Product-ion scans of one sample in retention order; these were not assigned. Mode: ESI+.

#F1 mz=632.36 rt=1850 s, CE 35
(204.14 m/z, 234); (243.22 m/z, 121); (303.32 m/z, 189); (312.20 m/z, 184); (330.14 m/z, 119); (355.31 m/z, 126); (372.25 m/z, 78); (383.22 m/z, 199); (390.32 m/z, 1000); (401.38 m/z, 83); (411.20 m/z, 208); (429.06 m/z, 83); (468.27 m/z, 138); (504.29 m/z, 79); (517.91 m/z, 109); (595.75 m/z, 87); (596.47 m/z, 195); (597.34 m/z, 125); (613.92 m/z, 843); (614.83 m/z, 555); (622.63 m/z, 364); (623.59 m/z, 136)

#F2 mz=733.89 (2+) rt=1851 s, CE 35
(433.22 m/z, 132); (546.44 m/z, 165); (575.61 m/z, 430); (579.33 m/z, 286); (609.95 m/z, 175); (611.80 m/z, 200); (618.88 m/z, 323); (620.40 m/z, 393); (645.53 m/z, 182); (650.64 m/z, 139); (654.56 m/z, 143); (659.36 m/z, 386); (668.45 m/z, 617); (707.41 m/z, 120); (715.35 m/z, 128); (716.25 m/z, 218); (921.56 m/z, 414); (987.64 m/z, 158); (1034.64 m/z, 1000); (1102.78 m/z, 173); (1149.73 m/z, 264); (1236.65 m/z, 139)

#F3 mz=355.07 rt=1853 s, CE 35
(267.01 m/z, 1000); (285.00 m/z, 164); (337.12 m/z, 78)

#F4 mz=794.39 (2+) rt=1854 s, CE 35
(262.24 m/z, 182); (377.30 m/z, 426); (547.33 m/z, 750); (660.48 m/z, 358); (679.82 m/z, 234); (757.82 m/z, 365); (762.47 m/z, 320); (763.67 m/z, 153); (773.71 m/z, 187); (774.59 m/z, 259); (775.64 m/z, 1000); (776.51 m/z, 417); (777.34 m/z, 306); (888.65 m/z, 230); (1024.69 m/z, 273); (1041.17 m/z, 190); (1056.65 m/z, 818); (1112.61 m/z, 234); (1170.85 m/z, 184); (1211.52 m/z, 378); (1326.61 m/z, 359); (1341.83 m/z, 365)

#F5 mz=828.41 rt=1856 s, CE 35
(525.66 m/z, 71); (543.32 m/z, 130); (582.24 m/z, 69); (584.36 m/z, 190); (600.32 m/z, 218); (640.28 m/z, 182); (658.47 m/z, 155); (695.58 m/z, 65); (711.55 m/z, 77); (713.61 m/z, 243); (721.15 m/z, 63); (729.99 m/z, 137); (756.37 m/z, 63); (778.85 m/z, 107); (782.33 m/z, 90); (783.38 m/z, 102); (787.85 m/z, 170); (788.57 m/z, 152); (792.40 m/z, 334); (800.55 m/z, 84); (809.45 m/z, 220); (810.46 m/z, 1000)

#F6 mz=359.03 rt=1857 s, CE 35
(201.05 m/z, 244); (202.15 m/z, 50); (228.96 m/z, 449); (229.94 m/z, 57); (243.04 m/z, 42); (245.12 m/z, 172); (267.97 m/z, 103); (269.02 m/z, 121); (270.03 m/z, 214); (271.13 m/z, 98); (288.01 m/z, 41); (312.17 m/z, 43); (313.06 m/z, 49); (315.05 m/z, 75); (327.01 m/z, 78); (330.16 m/z, 73); (339.27 m/z, 81); (340.29 m/z, 383); (341.08 m/z, 1000); (342.07 m/z, 45); (343.01 m/z, 54); (358.78 m/z, 74)

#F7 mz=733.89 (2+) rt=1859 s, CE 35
(546.39 m/z, 183); (566.45 m/z, 187); (575.65 m/z, 325); (579.53 m/z, 324); (610.06 m/z, 217); (611.56 m/z, 171); (619.01 m/z, 418); (620.36 m/z, 374); (645.40 m/z, 141); (654.43 m/z, 183); (659.43 m/z, 376); (668.44 m/z, 723); (707.45 m/z, 188); (714.78 m/z, 137); (715.55 m/z, 243); (716.39 m/z, 206); (921.59 m/z, 380); (987.69 m/z, 145); (1034.69 m/z, 1000); (1035.68 m/z, 177); (1102.66 m/z, 161); (1149.71 m/z, 249)

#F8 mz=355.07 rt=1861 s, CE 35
(267.05 m/z, 1000); (285.02 m/z, 148); (337.09 m/z, 91); (339.10 m/z, 44)

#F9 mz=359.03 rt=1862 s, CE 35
(201.03 m/z, 197); (229.00 m/z, 404); (244.99 m/z, 158); (259.17 m/z, 42); (268.14 m/z, 73); (269.03 m/z, 113); (270.01 m/z, 176); (271.09 m/z, 102); (287.11 m/z, 47); (312.05 m/z, 50); (313.00 m/z, 56); (326.90 m/z, 89); (329.98 m/z, 63); (339.33 m/z, 72); (340.27 m/z, 365); (341.07 m/z, 1000); (342.24 m/z, 49); (343.14 m/z, 44); (359.06 m/z, 46)

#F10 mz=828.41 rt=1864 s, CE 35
(525.47 m/z, 80); (527.46 m/z, 74); (584.50 m/z, 197); (600.46 m/z, 183); (622.29 m/z, 76); (640.50 m/z, 153); (658.38 m/z, 128); (713.46 m/z, 199); (721.54 m/z, 123); (729.42 m/z, 80); (755.93 m/z, 132); (756.59 m/z, 141); (765.42 m/z, 111); (774.57 m/z, 83); (779.25 m/z, 142); (782.68 m/z, 127); (788.24 m/z, 140); (792.29 m/z, 375); (793.34 m/z, 90); (800.50 m/z, 85); (809.86 m/z, 268); (810.56 m/z, 1000)

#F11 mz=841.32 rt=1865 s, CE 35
(494.36 m/z, 226); (605.99 m/z, 67); (674.31 m/z, 93); (692.26 m/z, 541); (693.31 m/z, 213); (710.17 m/z, 1000); (727.45 m/z, 91); (758.73 m/z, 131); (774.91 m/z, 69); (791.60 m/z, 67); (795.17 m/z, 97); (797.29 m/z, 99); (805.13 m/z, 229); (806.30 m/z, 155); (807.45 m/z, 78); (810.80 m/z, 73); (812.17 m/z, 113); (820.55 m/z, 68); (822.07 m/z, 209); (822.68 m/z, 349); (823.36 m/z, 642); (824.36 m/z, 708)

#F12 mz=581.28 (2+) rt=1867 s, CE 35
(187.00 m/z, 64); (204.22 m/z, 102); (241.15 m/z, 53); (286.05 m/z, 124); (390.35 m/z, 240); (415.22 m/z, 70); (488.32 m/z, 373); (519.36 m/z, 190); (562.54 m/z, 53); (563.24 m/z, 90); (572.19 m/z, 75); (632.53 m/z, 96); (643.41 m/z, 88); (747.46 m/z, 389); (772.36 m/z, 188); (858.56 m/z, 51); (859.48 m/z, 47); (876.49 m/z, 1000); (940.43 m/z, 214); (958.44 m/z, 140); (975.63 m/z, 251); (1015.54 m/z, 63)

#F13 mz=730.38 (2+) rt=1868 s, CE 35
(390.33 m/z, 193); (414.37 m/z, 270); (485.30 m/z, 250); (584.52 m/z, 504); (632.43 m/z, 536); (645.43 m/z, 601); (646.09 m/z, 180); (674.13 m/z, 457); (711.59 m/z, 212); (712.56 m/z, 298); (713.47 m/z, 331); (747.49 m/z, 286); (828.44 m/z, 292); (858.53 m/z, 144); (876.52 m/z, 1000); (877.62 m/z, 236); (975.62 m/z, 659); (1046.65 m/z, 662); (1070.58 m/z, 246); (1161.63 m/z, 747); (1162.67 m/z, 219); (1256.76 m/z, 307)

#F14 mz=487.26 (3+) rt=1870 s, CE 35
(204.13 m/z, 162); (278.63 m/z, 396); (292.74 m/z, 143); (343.27 m/z, 146); (357.22 m/z, 235); (390.25 m/z, 484); (397.32 m/z, 218); (414.71 m/z, 422); (457.34 m/z, 303); (468.33 m/z, 246); (469.12 m/z, 471); (471.46 m/z, 423); (519.37 m/z, 1000); (520.44 m/z, 140); (535.97 m/z, 147); (584.49 m/z, 462); (632.50 m/z, 267); (674.12 m/z, 408); (713.51 m/z, 239); (747.43 m/z, 647); (828.48 m/z, 273); (876.66 m/z, 252)

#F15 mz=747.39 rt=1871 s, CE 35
(229.20 m/z, 141); (303.31 m/z, 96); (390.25 m/z, 654); (397.04 m/z, 176); (412.23 m/z, 104); (427.29 m/z, 327); (445.21 m/z, 132); (498.37 m/z, 215); (501.33 m/z, 93); (519.33 m/z, 206); (526.17 m/z, 622); (535.37 m/z, 984); (583.37 m/z, 160); (601.22 m/z, 146); (614.61 m/z, 91); (632.41 m/z, 1000); (702.23 m/z, 133); (711.34 m/z, 228); (728.78 m/z, 317); (729.46 m/z, 729); (730.44 m/z, 589); (737.67 m/z, 97)

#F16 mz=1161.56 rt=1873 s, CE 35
(355.04 m/z, 181); (390.37 m/z, 268); (454.22 m/z, 323); (519.37 m/z, 167); (583.25 m/z, 359); (632.39 m/z, 638); (643.41 m/z, 284); (655.22 m/z, 183); (698.13 m/z, 467); (712.37 m/z, 167); (747.49 m/z, 423); (772.42 m/z, 276); (811.34 m/z, 395); (841.47 m/z, 352); (859.34 m/z, 244); (876.67 m/z, 304); (922.47 m/z, 209); (940.48 m/z, 332); (1046.74 m/z, 1000); (1143.17 m/z, 547); (1143.84 m/z, 822); (1144.63 m/z, 894)

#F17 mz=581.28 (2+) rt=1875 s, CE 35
(186.62 m/z, 42); (187.28 m/z, 44); (204.21 m/z, 102); (286.18 m/z, 125); (303.34 m/z, 56); (390.35 m/z, 171); (415.19 m/z, 64); (488.36 m/z, 344); (519.36 m/z, 180); (562.50 m/z, 58); (563.28 m/z, 112); (632.52 m/z, 82); (643.31 m/z, 87); (747.46 m/z, 354); (772.38 m/z, 172); (858.70 m/z, 63); (859.52 m/z, 45); (876.50 m/z, 1000); (940.36 m/z, 214); (958.37 m/z, 120); (975.62 m/z, 237); (1015.37 m/z, 43)

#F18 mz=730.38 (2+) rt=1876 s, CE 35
(390.25 m/z, 234); (414.26 m/z, 247); (584.37 m/z, 533); (632.43 m/z, 408); (645.39 m/z, 517); (673.83 m/z, 367); (711.69 m/z, 199); (712.63 m/z, 336); (713.46 m/z, 330); (721.39 m/z, 260); (747.52 m/z, 218); (828.59 m/z, 279); (876.50 m/z, 1000); (877.57 m/z, 196); (975.58 m/z, 608); (1046.64 m/z, 646); (1047.72 m/z, 181); (1070.63 m/z, 269); (1161.60 m/z, 748); (1162.69 m/z, 269); (1256.66 m/z, 272); (1257.68 m/z, 184)

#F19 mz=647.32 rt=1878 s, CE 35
(214.99 m/z, 95); (302.25 m/z, 73); (316.13 m/z, 55); (320.07 m/z, 57); (328.23 m/z, 105); (397.38 m/z, 46); (415.21 m/z, 171); (433.17 m/z, 146); (443.31 m/z, 326); (512.31 m/z, 103); (530.23 m/z, 943); (600.98 m/z, 49); (611.39 m/z, 213); (629.30 m/z, 1000)

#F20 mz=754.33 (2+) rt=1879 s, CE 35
(411.20 m/z, 111); (468.23 m/z, 429); (595.48 m/z, 105); (625.34 m/z, 136); (631.37 m/z, 1000); (633.83 m/z, 171); (690.40 m/z, 114); (707.88 m/z, 137); (717.94 m/z, 160); (729.89 m/z, 156); (730.52 m/z, 364); (734.65 m/z, 93); (735.70 m/z, 558); (736.67 m/z, 417); (744.59 m/z, 299); (859.58 m/z, 277); (877.46 m/z, 620); (878.55 m/z, 89); (978.54 m/z, 389); (1040.59 m/z, 135); (1106.56 m/z, 359); (1107.61 m/z, 85)

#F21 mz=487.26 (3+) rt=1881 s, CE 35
(278.66 m/z, 452); (292.62 m/z, 167); (316.72 m/z, 147); (357.22 m/z, 267); (390.21 m/z, 508); (397.31 m/z, 314); (414.66 m/z, 373); (415.34 m/z, 129); (451.09 m/z, 146); (457.46 m/z, 388); (468.30 m/z, 214); (469.14 m/z, 536); (471.32 m/z, 468); (519.36 m/z, 1000); (535.90 m/z, 144); (584.44 m/z, 467); (632.46 m/z, 263); (674.13 m/z, 509); (713.49 m/z, 154); (747.52 m/z, 652); (828.49 m/z, 249); (876.50 m/z, 180)

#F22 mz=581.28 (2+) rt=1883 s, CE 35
(187.14 m/z, 75); (204.14 m/z, 92); (286.08 m/z, 132); (390.36 m/z, 219); (415.13 m/z, 83); (463.28 m/z, 95); (481.25 m/z, 57); (488.39 m/z, 388); (519.44 m/z, 150); (535.27 m/z, 60); (552.42 m/z, 205); (562.31 m/z, 301); (563.28 m/z, 195); (632.43 m/z, 72); (643.30 m/z, 108); (747.45 m/z, 339); (772.28 m/z, 156); (858.60 m/z, 53); (876.46 m/z, 1000); (940.31 m/z, 211); (958.35 m/z, 133); (975.58 m/z, 243)

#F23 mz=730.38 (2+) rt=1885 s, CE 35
(390.26 m/z, 271); (414.21 m/z, 353); (584.42 m/z, 439); (632.41 m/z, 483); (645.41 m/z, 648); (646.13 m/z, 275); (673.99 m/z, 294); (711.80 m/z, 374); (712.59 m/z, 544); (713.47 m/z, 410); (720.23 m/z, 567); (721.19 m/z, 471); (747.53 m/z, 241); (828.51 m/z, 323); (876.52 m/z, 1000); (877.61 m/z, 249); (975.64 m/z, 724); (976.65 m/z, 199); (1046.64 m/z, 654); (1161.61 m/z, 819); (1162.70 m/z, 195); (1256.90 m/z, 261)

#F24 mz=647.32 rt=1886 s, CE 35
(415.33 m/z, 235); (420.15 m/z, 206); (436.27 m/z, 335); (443.33 m/z, 267); (472.92 m/z, 186); (482.26 m/z, 218); (511.01 m/z, 201); (530.22 m/z, 712); (532.06 m/z, 219); (533.04 m/z, 241); (582.89 m/z, 158); (583.80 m/z, 146); (594.52 m/z, 635); (603.55 m/z, 170); (611.25 m/z, 281); (615.72 m/z, 183); (616.36 m/z, 177); (628.59 m/z, 834); (629.41 m/z, 746); (630.33 m/z, 147); (632.33 m/z, 344); (637.77 m/z, 1000)

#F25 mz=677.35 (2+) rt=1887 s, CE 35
(461.54 m/z, 172); (480.32 m/z, 154); (503.95 m/z, 122); (518.02 m/z, 178); (554.93 m/z, 141); (563.99 m/z, 648); (566.39 m/z, 112); (575.51 m/z, 1000); (579.34 m/z, 314); (609.95 m/z, 321); (613.45 m/z, 99); (618.89 m/z, 458); (628.00 m/z, 131); (659.47 m/z, 122); (668.53 m/z, 254); (775.49 m/z, 139); (822.53 m/z, 137); (874.55 m/z, 185); (921.57 m/z, 369); (989.59 m/z, 270); (1034.69 m/z, 417); (1149.68 m/z, 132)

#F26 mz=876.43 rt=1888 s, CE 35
(390.24 m/z, 116); (413.21 m/z, 74); (519.56 m/z, 41); (526.07 m/z, 55); (538.11 m/z, 48); (556.39 m/z, 43); (632.48 m/z, 374); (637.39 m/z, 40); (655.32 m/z, 75); (671.45 m/z, 68); (730.32 m/z, 50); (747.39 m/z, 50); (758.48 m/z, 57); (840.40 m/z, 70); (857.66 m/z, 219); (858.57 m/z, 1000)

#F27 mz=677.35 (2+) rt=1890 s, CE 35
(461.67 m/z, 155); (480.26 m/z, 155); (503.91 m/z, 121); (518.08 m/z, 145); (554.99 m/z, 180); (561.52 m/z, 106); (563.98 m/z, 750); (566.53 m/z, 144); (575.53 m/z, 1000); (579.33 m/z, 308); (610.03 m/z, 331); (613.51 m/z, 139); (619.10 m/z, 538); (659.67 m/z, 220); (668.56 m/z, 295); (775.55 m/z, 120); (822.48 m/z, 144); (874.59 m/z, 166); (921.54 m/z, 348); (989.57 m/z, 295); (1034.74 m/z, 397); (1149.66 m/z, 110)

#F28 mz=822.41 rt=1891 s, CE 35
(579.37 m/z, 111); (804.47 m/z, 1000)

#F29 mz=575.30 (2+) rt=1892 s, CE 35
(447.49 m/z, 176); (461.29 m/z, 467); (461.92 m/z, 509); (468.40 m/z, 168); (469.39 m/z, 195); (480.30 m/z, 226); (503.20 m/z, 194); (504.95 m/z, 378); (510.01 m/z, 221); (516.86 m/z, 258); (517.87 m/z, 302); (518.90 m/z, 812); (525.85 m/z, 379); (552.67 m/z, 750); (553.46 m/z, 185); (557.26 m/z, 248); (561.50 m/z, 1000); (566.46 m/z, 591); (785.50 m/z, 204); (822.49 m/z, 389); (937.56 m/z, 208); (1036.60 m/z, 185)

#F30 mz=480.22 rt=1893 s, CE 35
(235.11 m/z, 134); (237.15 m/z, 68); (253.03 m/z, 1000); (334.19 m/z, 165); (336.09 m/z, 56); (337.16 m/z, 86); (352.17 m/z, 751); (363.06 m/z, 54); (365.19 m/z, 201); (381.22 m/z, 215); (408.27 m/z, 89); (434.19 m/z, 88); (435.18 m/z, 140); (445.22 m/z, 59); (452.28 m/z, 439); (461.75 m/z, 90); (462.36 m/z, 420)

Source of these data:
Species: Homo sapiens
Acquired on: Thermo LTQ XL
Treatment: exercise on treadmill
Method: gel loaded with 2ug_Protein
Material: sweat
Fraction: gel slice N
This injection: chromatography: Reversed phase; Easy-Spray PepMap 50µm x 150µm, 100Å, 2µm
Data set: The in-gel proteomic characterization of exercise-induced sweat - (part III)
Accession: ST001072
